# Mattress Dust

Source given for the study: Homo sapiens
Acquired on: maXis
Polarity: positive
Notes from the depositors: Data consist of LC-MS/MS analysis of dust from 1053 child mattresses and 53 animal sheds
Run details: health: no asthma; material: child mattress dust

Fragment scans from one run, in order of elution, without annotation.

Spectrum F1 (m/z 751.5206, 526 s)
[751.519, 100]

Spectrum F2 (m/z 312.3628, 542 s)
[311.254, 16] | [312.255, 4] | [312.361, 100]

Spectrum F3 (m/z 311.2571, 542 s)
[267.157, 10] | [285.172, 9] | [311.254, 100]

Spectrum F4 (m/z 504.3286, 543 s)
[133.088, 4] | [144.078, 7] | [308.293, 5] |
[333.181, 8] | [501.320, 5] | [501.370, 9] |
[501.822, 5] | [502.339, 5] | [502.373, 4] |
[504.326, 100]

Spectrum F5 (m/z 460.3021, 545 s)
[289.164, 6] | [339.331, 6] | [457.789, 6] |
[458.277, 10] | [460.300, 100]

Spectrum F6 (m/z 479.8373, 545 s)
[133.086, 47] | [144.074, 62] | [177.111, 100] |
[333.185, 61] | [377.208, 53]

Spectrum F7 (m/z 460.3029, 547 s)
[133.087, 4] | [177.111, 3] | [233.075, 4] |
[339.330, 5] | [377.212, 3] | [457.290, 4] |
[457.785, 4] | [458.300, 6] | [460.301, 100]

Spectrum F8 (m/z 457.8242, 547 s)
[133.084, 56] | [144.076, 100] | [177.113, 36] |
[277.092, 37] | [289.159, 42] | [309.278, 84] |
[338.312, 36] | [339.331, 36] | [435.289, 35]

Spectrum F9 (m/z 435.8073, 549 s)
[139.050, 91] | [183.077, 88] | [251.078, 100]

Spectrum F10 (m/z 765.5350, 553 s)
[765.530, 100]

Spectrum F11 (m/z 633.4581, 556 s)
[633.455, 100]

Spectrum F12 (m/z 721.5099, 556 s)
[720.448, 3] | [721.506, 100]

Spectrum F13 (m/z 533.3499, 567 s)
[133.088, 4] | [144.077, 7] | [177.108, 5] |
[531.385, 4] | [533.346, 100]

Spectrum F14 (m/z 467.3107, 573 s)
[144.077, 6] | [166.093, 6] | [437.235, 9] |
[464.799, 9] | [467.310, 100]

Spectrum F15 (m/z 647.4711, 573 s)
[645.457, 4] | [647.472, 100]

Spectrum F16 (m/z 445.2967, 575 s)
[311.296, 23] | [443.336, 23] | [445.294, 100]

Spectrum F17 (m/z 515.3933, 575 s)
[133.098, 2] | [515.391, 100]

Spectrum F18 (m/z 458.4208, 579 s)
[310.309, 5] | [325.307, 6] | [339.327, 100] |
[340.327, 36] | [341.332, 6] | [456.411, 6] |
[458.421, 32]

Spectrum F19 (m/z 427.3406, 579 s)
[310.317, 5] | [311.296, 5] | [315.119, 9] |
[316.126, 4] | [425.291, 4] | [427.339, 100]

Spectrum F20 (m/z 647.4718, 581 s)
[647.367, 1] | [647.471, 100]

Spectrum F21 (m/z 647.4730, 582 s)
[133.083, 2] | [647.472, 100]

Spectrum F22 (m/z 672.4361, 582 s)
[133.087, 8] | [144.077, 3] | [166.088, 3] |
[177.112, 3] | [311.290, 3] | [377.213, 3] |
[672.433, 100]

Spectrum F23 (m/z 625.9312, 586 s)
[133.086, 39] | [144.075, 28] | [166.091, 46] |
[177.110, 71] | [283.178, 26] | [283.261, 100] |
[375.197, 19]

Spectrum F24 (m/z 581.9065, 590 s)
[133.085, 53] | [144.076, 21] | [166.093, 23] |
[177.110, 80] | [199.132, 38] | [283.262, 100] |
[284.265, 31] | [311.295, 61] | [312.288, 27] |
[377.213, 23]

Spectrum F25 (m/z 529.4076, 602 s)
[527.369, 4] | [529.406, 100]

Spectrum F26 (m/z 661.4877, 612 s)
[177.112, 1] | [661.485, 100]

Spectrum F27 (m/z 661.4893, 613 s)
[661.486, 100]

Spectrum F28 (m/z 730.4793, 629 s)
[144.077, 5] | [166.088, 7] | [730.478, 100]

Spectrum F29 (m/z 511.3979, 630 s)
[509.377, 6] | [511.399, 100]

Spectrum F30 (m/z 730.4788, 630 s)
[144.076, 8] | [166.089, 6] | [730.478, 100]

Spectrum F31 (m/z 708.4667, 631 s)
[144.077, 8] | [166.089, 9] | [177.110, 5] |
[188.105, 3] | [221.136, 3] | [287.145, 3] |
[377.219, 3] | [421.245, 3] | [708.466, 100]

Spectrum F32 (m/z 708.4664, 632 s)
[133.084, 2] | [144.077, 11] | [377.204, 2] |
[421.242, 2] | [708.466, 100]

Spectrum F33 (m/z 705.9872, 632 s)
[133.088, 100] | [144.077, 83] | [166.088, 72] |
[177.110, 58] | [188.104, 55] | [232.130, 55] |
[333.193, 63] | [377.212, 45]

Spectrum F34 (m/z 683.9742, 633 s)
[133.086, 95] | [144.074, 58] | [155.098, 22] |
[166.089, 38] | [177.111, 100] | [178.114, 29] |
[188.100, 51] | [210.118, 38] | [221.138, 22] |
[333.185, 25] | [375.201, 23] | [377.212, 56] |
[421.239, 37] | [567.282, 23]

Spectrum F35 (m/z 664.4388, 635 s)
[133.086, 7] | [144.080, 3] | [166.087, 3] |
[333.187, 3] | [377.219, 4] | [421.242, 3] |
[529.381, 2] | [664.438, 100]

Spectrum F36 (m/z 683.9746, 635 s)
[133.086, 90] | [144.078, 44] | [166.088, 73] |
[177.112, 100] | [377.212, 45]

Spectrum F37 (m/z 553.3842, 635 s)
[487.318, 6] | [551.390, 6] | [553.382, 100]

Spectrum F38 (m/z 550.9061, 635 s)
[173.153, 100]

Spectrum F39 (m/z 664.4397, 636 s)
[133.084, 7] | [144.075, 6] | [166.089, 5] |
[177.109, 3] | [188.102, 3] | [232.123, 3] |
[377.210, 3] | [421.249, 3] | [657.371, 2] |
[662.480, 2] | [664.437, 100]

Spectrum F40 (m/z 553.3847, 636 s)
[173.152, 8] | [553.383, 100]

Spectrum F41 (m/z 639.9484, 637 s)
[102.066, 24] | [117.090, 22] | [133.086, 100] |
[134.087, 29] | [144.079, 47] | [146.098, 27] |
[166.090, 69] | [177.112, 84] | [178.111, 28] |
[188.101, 32] | [210.114, 38] | [221.141, 24] |
[377.213, 44] | [421.243, 54] | [485.355, 33] |
[543.384, 29] | [557.407, 22]

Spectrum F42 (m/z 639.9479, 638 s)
[133.086, 100] | [144.077, 98] | [166.089, 66] |
[177.111, 80] | [188.100, 54] | [210.114, 57] |
[221.138, 34] | [254.142, 34] | [333.191, 29] |
[377.219, 55] | [413.287, 28] | [419.216, 23] |
[421.239, 53] | [499.360, 26]

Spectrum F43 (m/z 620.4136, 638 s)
[133.085, 5] | [144.075, 8] | [166.086, 3] |
[177.112, 6] | [333.190, 3] | [377.213, 5] |
[617.446, 4] | [620.409, 100]

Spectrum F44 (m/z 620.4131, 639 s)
[117.092, 1] | [133.086, 3] | [144.077, 2] |
[166.088, 3] | [177.112, 4] | [188.101, 2] |
[221.139, 3] | [222.143, 1] | [333.189, 3] |
[375.199, 2] | [377.215, 3] | [543.384, 1] |
[613.326, 1] | [620.411, 100]

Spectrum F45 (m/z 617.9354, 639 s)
[133.086, 34] | [144.075, 52] | [166.088, 33] |
[177.111, 45] | [178.116, 14] | [188.102, 30] |
[210.112, 18] | [221.134, 19] | [331.166, 10] |
[333.190, 18] | [377.211, 24] | [419.230, 16] |
[421.246, 17] | [469.391, 15] | [479.246, 11] |
[613.340, 16] | [615.442, 100]

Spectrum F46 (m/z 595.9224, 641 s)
[133.087, 92] | [134.089, 38] | [144.077, 76] |
[166.089, 100] | [177.112, 88] | [178.114, 24] |
[188.105, 41] | [210.116, 23] | [232.129, 24] |
[289.159, 25] | [333.189, 67] | [334.188, 28] |
[347.164, 23] | [377.213, 35] | [419.223, 29] |
[421.238, 43] | [499.365, 35] | [569.303, 26] |
[570.327, 26]

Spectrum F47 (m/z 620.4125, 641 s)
[144.075, 12] | [177.108, 5] | [421.239, 5] |
[620.411, 100]

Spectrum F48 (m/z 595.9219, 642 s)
[133.085, 82] | [144.074, 53] | [155.101, 25] |
[166.092, 54] | [177.110, 100] | [221.141, 46] |
[265.161, 27] | [333.184, 40] | [377.214, 47] |
[422.249, 23]

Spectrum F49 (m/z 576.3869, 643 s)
[117.092, 3] | [133.085, 3] | [144.076, 3] |
[177.110, 5] | [178.114, 2] | [188.104, 2] |
[333.185, 3] | [375.196, 2] | [377.209, 4] |
[515.354, 2] | [569.312, 3] | [573.433, 2] |
[576.383, 100]

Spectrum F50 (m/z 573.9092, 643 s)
[133.085, 61] | [144.075, 23] | [146.098, 37] |
[155.099, 24] | [166.087, 51] | [177.112, 100] |
[188.098, 42] | [221.134, 40] | [289.160, 21] |
[333.188, 48] | [377.212, 39] | [421.244, 26] |
[483.350, 25] | [525.286, 27] | [569.309, 30] |
[571.420, 81]

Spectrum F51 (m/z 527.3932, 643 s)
[527.389, 100]

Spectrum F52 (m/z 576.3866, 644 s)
[133.085, 7] | [144.075, 7] | [166.089, 4] |
[177.112, 8] | [188.100, 5] | [569.315, 5] |
[573.416, 4] | [576.381, 100]

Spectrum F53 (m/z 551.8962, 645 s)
[133.085, 98] | [144.075, 100] | [177.113, 47] |
[422.238, 41]

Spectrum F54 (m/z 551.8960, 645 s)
[133.086, 100] | [144.074, 54] | [166.090, 42] |
[177.111, 58] | [331.174, 32] | [377.211, 77] |
[525.284, 40]

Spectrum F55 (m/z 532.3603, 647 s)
[133.087, 5] | [144.077, 8] | [177.111, 6] |
[188.104, 4] | [377.214, 4] | [421.241, 4] |
[525.278, 6] | [532.357, 100]

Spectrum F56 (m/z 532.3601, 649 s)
[133.085, 8] | [166.088, 3] | [177.112, 5] |
[377.213, 4] | [523.280, 3] | [532.359, 100]

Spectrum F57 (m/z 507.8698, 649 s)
[133.086, 91] | [144.075, 100] | [166.089, 79] |
[188.102, 47] | [481.262, 67]

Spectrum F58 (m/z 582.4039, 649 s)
[173.157, 7] | [582.403, 100]

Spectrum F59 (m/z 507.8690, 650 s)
[133.087, 100] | [144.078, 73] | [166.091, 81] |
[177.110, 99] | [377.216, 84] | [421.241, 71] |
[501.339, 77]

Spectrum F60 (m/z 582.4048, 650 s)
[115.111, 4] | [173.154, 3] | [582.402, 100]

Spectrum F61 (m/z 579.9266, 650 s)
[173.152, 100]

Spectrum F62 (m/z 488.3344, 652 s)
[144.077, 7] | [166.087, 7] | [177.114, 11] |
[481.272, 9] | [488.331, 100]

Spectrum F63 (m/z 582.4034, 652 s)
[149.021, 7] | [582.402, 100]
